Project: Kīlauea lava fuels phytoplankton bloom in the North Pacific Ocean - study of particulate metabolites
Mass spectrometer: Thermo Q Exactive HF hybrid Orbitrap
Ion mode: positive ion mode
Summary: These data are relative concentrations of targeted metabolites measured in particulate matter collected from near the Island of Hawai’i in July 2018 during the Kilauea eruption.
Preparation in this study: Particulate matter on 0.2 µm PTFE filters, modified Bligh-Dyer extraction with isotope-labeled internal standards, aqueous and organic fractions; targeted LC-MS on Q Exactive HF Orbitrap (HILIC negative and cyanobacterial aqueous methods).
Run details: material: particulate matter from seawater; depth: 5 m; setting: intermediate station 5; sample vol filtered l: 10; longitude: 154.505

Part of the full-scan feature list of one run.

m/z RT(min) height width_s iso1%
188.563 10.29 1.8e5 10 -
399.251 10.29 9.0e4 3 -
102.092 10.29 8.7e4 9 -
318.300 10.29 3.3e4 4 -
122.538 10.30 4.1e4 7 -
144.971 10.30 3.5e4 3 -
183.988 10.30 3.2e4 8 -
158.981 10.31 2.1e5 627 -
102.027 10.31 6.2e4 9 -
124.041 10.31 1.3e5 15 -
278.910 10.31 9.0e4 263 -
305.269 10.31 5.1e4 3 -
261.242 10.32 5.0e4 3 -
322.295 10.32 4.8e4 4 -
327.251 10.33 5.4e4 3 -
142.939 10.34 3.5e4 25 -
327.877 10.34 3.2e4 97 -
124.544 10.34 4.0e5 421 -
199.988 10.35 5.8e5 11 6
163.075 10.35 7.4e4 4 -
309.908 10.36 1.0e5 334 -
111.092 10.36 5.1e4 5 -
304.690 10.36 3.6e4 38 -
293.175 10.39 1.3e5 3 17
111.521 10.39 3.4e4 2 -
271.227 10.40 1.2e5 5 21
102.027 10.41 7.8e4 8 -
122.538 10.41 4.7e4 15 -
169.009 10.42 5.6e4 53 -
156.991 10.44 1.8e5 20 -
323.883 10.44 8.6e4 289 -
144.971 10.44 4.7e4 9 -
218.157 10.44 3.9e4 8 -
276.913 10.45 1.3e5 450 -
200.991 10.45 3.9e4 5 -
183.988 10.45 3.2e4 5 -
317.940 10.46 5.8e4 217 -
219.174 10.46 5.3e4 3 -
249.185 10.47 2.9e5 3 20
188.563 10.47 1.3e5 3 -
102.092 10.47 9.1e4 12 -
102.043 10.48 5.3e4 15 -
111.522 10.48 5.1e4 13 -
102.301 10.49 3.5e4 6 -
101.769 10.49 3.4e4 16 -
242.284 10.50 1.6e5 4 19
321.243 10.50 1.2e5 3 27
235.169 10.51 6.8e5 3 15
111.538 10.51 4.7e4 13 -
143.562 10.51 4.5e4 6 -
188.563 10.52 1.4e5 4 -
222.622 10.52 5.8e4 10 -
325.880 10.53 8.1e4 257 -
215.980 10.53 3.0e5 456 -
103.956 10.53 2.2e5 29 -
102.041 10.53 8.2e4 19 -
316.321 10.53 7.7e4 3 -
144.994 10.53 5.0e4 15 -
218.157 10.53 3.3e4 10 -
124.041 10.54 1.2e5 5 -
111.024 10.56 3.5e4 8 -
327.078 10.57 3.7e5 3 23
326.197 10.57 1.1e5 3 -
131.035 10.57 4.3e4 7 -
188.563 10.58 1.4e5 6 -
372.136 10.58 3.7e4 2 -
232.607 10.58 3.3e4 3 -
144.971 10.58 3.8e4 3 -
199.988 10.59 5.5e5 9 -
220.079 10.60 3.2e4 17 -
321.243 10.62 1.2e5 3 17
102.092 10.62 8.4e4 5 -
316.321 10.62 7.4e4 3 -
299.306 10.63 4.9e4 4 -
111.522 10.64 4.2e4 5 -
239.201 10.65 4.4e4 4 -
200.991 10.65 3.6e4 3 -
111.538 10.66 4.5e4 10 -
156.991 10.67 1.5e5 5 -
124.041 10.67 1.3e5 18 -
183.988 10.67 3.4e4 5 -
147.031 10.67 4.6e5 490 -
131.035 10.67 3.8e4 7 -
163.075 10.68 5.0e5 6 9
301.141 10.68 3.5e4 6 -
365.136 10.68 2.1e5 6 27
343.154 10.68 2.1e5 6 23
166.065 10.68 1.8e5 164 8
360.181 10.68 1.4e5 5 20
388.212 10.68 9.1e4 5 -
105.034 10.68 7.8e4 7 -
102.026 10.68 4.6e4 25 -
279.159 10.69 2.7e5 7 17
328.837 10.69 5.7e4 87 -
200.991 10.69 3.5e4 3 -
188.563 10.70 1.6e5 10 -
95.050 10.70 1.2e5 7 -
277.180 10.71 8.5e4 5 -
199.988 10.72 4.8e5 2 -
102.027 10.72 6.7e4 4 -
117.028 10.72 4.6e4 5 -
205.086 10.73 3.2e4 6 -
196.550 10.74 3.4e4 12 -
111.021 10.75 4.2e5 1 -
102.092 10.75 9.4e4 4 -
197.020 10.75 6.4e4 80 -
199.988 10.77 5.1e5 3 5
123.551 10.77 9.6e4 128 -
102.041 10.77 7.2e4 10 -
475.298 10.77 7.0e4 3 30
122.538 10.77 4.6e4 7 -
144.970 10.77 4.4e4 4 -
341.266 10.77 3.9e4 3 -
273.185 10.77 3.8e4 3 -
111.021 10.78 4.5e5 3 -
275.258 10.78 7.7e4 3 -
111.522 10.78 4.7e4 11 -
131.035 10.80 3.6e4 6 -
156.991 10.80 1.6e5 12 -
95.049 10.81 1.1e5 1 -
102.028 10.81 8.9e4 20 -
122.539 10.81 5.8e4 18 -
110.013 10.81 3.2e4 10 -
144.971 10.83 5.2e4 11 -
111.021 10.83 4.3e5 6 -
334.872 10.83 3.9e4 21 -
199.988 10.84 5.1e5 6 -
111.020 10.84 3.9e5 2 -
188.563 10.84 1.2e5 3 -
102.092 10.86 8.8e4 2 -
102.301 10.86 3.4e4 10 -
101.769 10.86 3.2e4 12 -
123.545 10.88 1.3e5 301 -
200.008 10.89 7.2e5 484 -
199.988 10.91 5.2e5 6 7
228.232 10.91 6.2e4 5 -
232.170 10.92 5.6e4 3 -
256.264 10.93 3.4e4 4 -
130.522 10.94 1.1e5 303 -
102.041 10.94 8.6e4 23 -
122.556 10.94 5.5e4 17 -
144.994 10.94 5.3e4 15 -
233.190 10.94 3.8e4 2 -
139.029 10.94 3.7e4 22 -
156.991 10.95 1.4e5 3 -
343.097 10.95 5.9e4 3 -
91.055 10.96 6.2e5 3 7
335.126 10.96 2.8e5 3 19
205.086 10.96 1.8e5 3 16
358.202 10.96 2.5e5 3 26
190.050 10.96 2.3e5 4 12
102.092 10.96 8.6e4 9 -
397.096 10.96 4.4e4 4 -
121.029 10.97 4.9e4 4 -
330.170 10.97 4.1e4 4 -
351.100 10.97 3.4e4 3 -
168.961 10.98 6.7e4 541 -
519.220 10.99 5.8e4 13 -
394.353 11.00 3.6e4 4 -
554.257 11.00 5.1e4 6 -
144.971 11.02 4.9e4 5 -
355.282 11.02 4.5e4 7 -
199.988 11.02 4.7e5 3 -
350.327 11.02 4.0e4 5 -
125.038 11.05 1.5e5 100 -
102.092 11.05 8.8e4 3 -
197.020 11.05 5.7e4 4 -
188.564 11.06 1.7e5 11 -
131.534 11.06 3.3e5 128 -
330.337 11.06 1.4e5 4 24
95.049 11.06 1.4e5 3 -
209.077 11.06 8.3e4 5 -
198.185 11.06 4.6e4 11 -
111.021 11.07 5.0e5 16 -
199.988 11.07 5.0e5 4 7
222.623 11.07 5.8e4 16 -
187.126 11.07 5.4e4 22 -
111.522 11.07 5.3e4 16 -
95.050 11.07 1.4e5 25 -
102.092 11.07 8.9e4 1 -
228.105 11.07 3.7e4 21 -
196.550 11.07 3.4e4 10 -
274.090 11.08 3.2e4 12 -
156.991 11.09 1.4e5 7 -
111.538 11.09 4.2e4 6 -
188.564 11.10 1.8e5 13 -
124.041 11.10 1.2e5 5 -
199.054 11.10 5.2e4 19 -
218.157 11.10 3.4e4 23 -
199.988 11.11 5.1e5 4 5
103.956 11.11 2.1e5 25 -
144.994 11.11 4.6e4 5 -
311.905 11.11 4.0e4 57 -
214.986 11.12 6.3e4 31 -
122.557 11.12 5.0e4 6 -
124.041 11.13 1.2e5 8 -
102.027 11.14 7.9e4 4 -
144.971 11.14 4.9e4 2 -
142.004 11.14 3.2e4 22 -
156.991 11.15 1.5e5 8 -
98.513 11.16 3.4e5 62 -
131.035 11.16 4.6e4 23 -
111.021 11.16 4.4e5 3 -
115.016 11.18 3.5e4 13 -
199.988 11.19 5.0e5 4 -
111.021 11.19 4.1e5 3 -
102.042 11.19 6.3e4 11 -
102.026 11.21 5.4e4 12 -
122.557 11.21 4.0e4 9 -
144.994 11.21 3.9e4 5 -
103.956 11.21 2.0e5 6 -
102.092 11.21 1.0e5 4 -
324.843 11.21 8.7e4 326 -
169.009 11.22 4.9e4 66 -
111.538 11.22 4.1e4 4 -
111.021 11.22 4.5e5 2 -
144.971 11.22 4.2e4 5 -
111.522 11.23 5.1e4 8 -
200.991 11.23 3.2e4 7 -
299.258 11.24 6.8e4 6 -
102.028 11.24 6.1e4 6 -
122.538 11.24 4.2e4 12 -
131.035 11.24 3.6e4 4 -
199.988 11.24 4.9e5 2 -
201.011 11.25 5.2e4 346 -
113.017 11.26 3.6e4 25 -
156.991 11.27 1.4e5 2 -
192.022 11.27 3.4e4 23 -
266.884 11.28 4.9e4 191 -
156.991 11.28 1.3e5 2 -
102.092 11.30 9.5e4 9 -
156.991 11.31 1.4e5 2 -
124.041 11.31 1.1e5 7 -
111.021 11.32 4.9e5 12 -
188.563 11.32 1.3e5 7 14
342.812 11.32 5.8e4 217 -
222.622 11.32 5.7e4 11 -
452.395 11.32 4.8e4 4 -
111.522 11.35 4.9e4 9 -
131.035 11.35 3.7e4 4 -
199.988 11.35 4.7e5 5 7
413.324 11.36 5.1e4 5 -
307.911 11.37 1.1e5 274 -
391.342 11.37 8.1e4 5 31
131.035 11.37 3.8e4 2 -
408.368 11.38 9.7e4 5 26
183.989 11.38 3.5e4 9 -
364.342 11.38 5.2e4 5 -
156.991 11.39 1.4e5 8 -
122.539 11.39 4.2e4 3 -
111.024 11.39 3.7e4 2 -
369.298 11.39 7.0e4 4 -
214.983 11.39 3.8e4 4 -
144.994 11.40 4.8e4 9 -
167.548 11.40 4.2e4 22 -
188.563 11.41 1.1e5 4 -
327.337 11.43 3.8e4 3 -
131.035 11.45 4.1e4 12 -
214.986 11.46 5.7e4 23 -
111.020 11.46 4.0e5 1 -
102.041 11.46 7.5e4 25 -
122.556 11.46 5.2e4 22 -
111.538 11.46 4.7e4 13 -
369.125 11.46 3.9e4 3 -
102.092 11.47 9.2e4 13 -
163.001 11.48 3.7e4 81 -
103.956 11.49 2.2e5 23 -
313.274 11.50 7.4e4 4 -
218.157 11.50 4.1e4 7 -
111.021 11.50 4.4e5 8 -
102.027 11.50 5.8e4 7 -
226.146 11.51 9.4e4 3 26
246.659 11.51 1.8e5 3 25
331.284 11.51 1.5e5 3 21
415.237 11.51 5.2e4 3 -
222.623 11.53 5.3e4 9 -
449.384 11.54 4.7e4 5 -
156.991 11.54 1.3e5 14 -
188.563 11.55 1.1e5 6 -
466.410 11.55 3.4e4 5 -
218.157 11.55 3.8e4 5 -
95.050 11.57 8.2e4 3 -
144.968 11.58 3.9e4 19 -
111.522 11.58 3.7e4 6 -
124.042 11.61 9.2e4 3 -
111.538 11.61 4.1e4 4 -
448.291 11.61 3.2e4 3 -
111.021 11.61 4.7e5 15 -
124.041 11.63 1.1e5 3 -
111.522 11.63 4.5e4 16 -
102.092 11.63 8.4e4 9 -
102.028 11.63 6.7e4 2 -
122.539 11.63 4.8e4 2 -
129.040 11.64 5.1e4 81 -
141.984 11.64 4.8e4 177 -
319.937 11.64 4.4e4 169 -
324.326 11.65 5.4e4 3 -
111.538 11.65 4.9e4 2 -
105.045 11.65 9.7e4 115 -
111.538 11.68 4.0e4 3 -
102.026 11.71 7.1e4 4 -
131.035 11.71 4.2e4 12 -
199.988 11.71 4.1e5 2 5
256.264 11.71 2.7e5 4 17
284.295 11.73 4.8e4 3 -
122.557 11.73 4.2e4 9 -
95.050 11.75 8.5e4 30 -
448.291 11.75 3.4e4 4 -
144.996 11.76 3.4e4 3 -
199.988 11.76 3.9e5 2 -
113.518 11.76 3.7e4 14 -
122.536 11.76 3.2e4 25 -
102.092 11.78 8.0e4 2 -
477.283 11.78 7.7e4 6 -
251.047 11.78 6.7e4 3 -
507.426 11.78 5.5e4 4 -
459.253 11.78 5.6e4 6 -
524.452 11.79 3.8e4 4 -
476.279 11.79 2.9e5 6 -
111.021 11.80 3.9e5 2 -
441.242 11.80 1.8e5 6 20
504.311 11.80 5.9e4 6 26
481.235 11.80 7.0e4 6 -
199.988 11.81 4.0e5 2 7
103.956 11.81 2.2e5 16 -
156.991 11.81 1.3e5 6 -
124.041 11.81 1.1e5 11 -
103.034 11.81 3.4e4 7 -
102.027 11.82 6.7e4 7 -
222.624 11.82 4.4e4 4 -
111.021 11.83 4.1e5 1 -
111.021 11.84 3.9e5 4 -
102.092 11.84 9.4e4 5 -
197.020 11.84 6.4e4 57 -
124.041 11.85 1.1e5 3 -
131.035 11.86 4.2e4 6 -
102.028 11.87 5.4e4 3 -
358.368 11.88 6.5e4 4 32
188.563 11.89 1.0e5 11 -
95.044 11.89 3.2e5 363 -
171.138 11.91 3.3e5 3 10
111.538 11.91 3.3e4 5 -
420.332 11.91 6.5e5 3 24
111.021 11.91 4.3e5 6 -
409.314 11.91 4.2e4 4 -
403.306 11.92 2.5e5 3 22
340.321 11.92 7.8e4 3 -
448.364 11.92 5.0e4 3 -
123.041 11.93 8.7e5 172 12
199.988 11.94 3.9e5 8 6
282.279 11.94 2.6e5 4 21
156.991 11.94 1.3e5 4 -
218.157 11.95 3.6e4 15 -
98.513 11.96 2.8e5 37 -
122.538 11.96 4.2e4 12 -
222.624 11.96 3.8e4 2 -
131.035 11.96 3.3e4 3 -
124.041 11.97 1.1e5 7 -
124.042 11.99 1.1e5 1 -
103.956 11.99 2.2e5 8 -
131.035 12.00 5.3e4 18 -
222.621 12.00 4.9e4 10 -
565.468 12.00 3.3e4 5 -
214.986 12.01 6.1e4 18 -
111.021 12.01 4.1e5 5 -
156.991 12.03 1.2e5 4 -
222.623 12.03 4.8e4 2 -
199.988 12.04 3.6e5 3 -
188.563 12.05 1.1e5 5 -
197.020 12.08 4.2e4 2 -
124.041 12.08 1.0e5 6 -
111.538 12.08 5.0e4 3 -
156.991 12.09 1.2e5 4 -
199.988 12.10 3.6e5 2 5
144.971 12.10 4.6e4 5 -
102.092 12.11 8.7e4 15 -
111.021 12.12 4.4e5 4 -
188.563 12.13 8.9e4 2 -
260.675 12.13 2.1e5 3 29
240.161 12.13 1.2e5 3 36
341.305 12.13 1.1e5 3 20
443.268 12.13 6.2e4 3 -
359.316 12.14 2.6e5 3 23
486.243 12.14 3.3e4 3 -
376.342 12.14 3.2e4 3 -
267.268 12.14 3.2e4 3 -
199.988 12.14 3.7e5 3 -
122.556 12.14 5.2e4 15 -
196.550 12.14 3.2e4 4 -
102.041 12.15 7.1e4 24 -
144.994 12.15 5.9e4 9 -
124.041 12.16 1.1e5 7 -
156.991 12.17 1.2e5 12 -
111.538 12.18 3.6e4 5 -
102.092 12.19 8.2e4 2 -
218.937 12.19 4.6e4 258 -
144.968 12.19 4.5e4 16 -
103.956 12.22 2.2e5 15 -
293.930 12.22 5.0e4 316 -
428.337 12.22 7.0e4 3 -
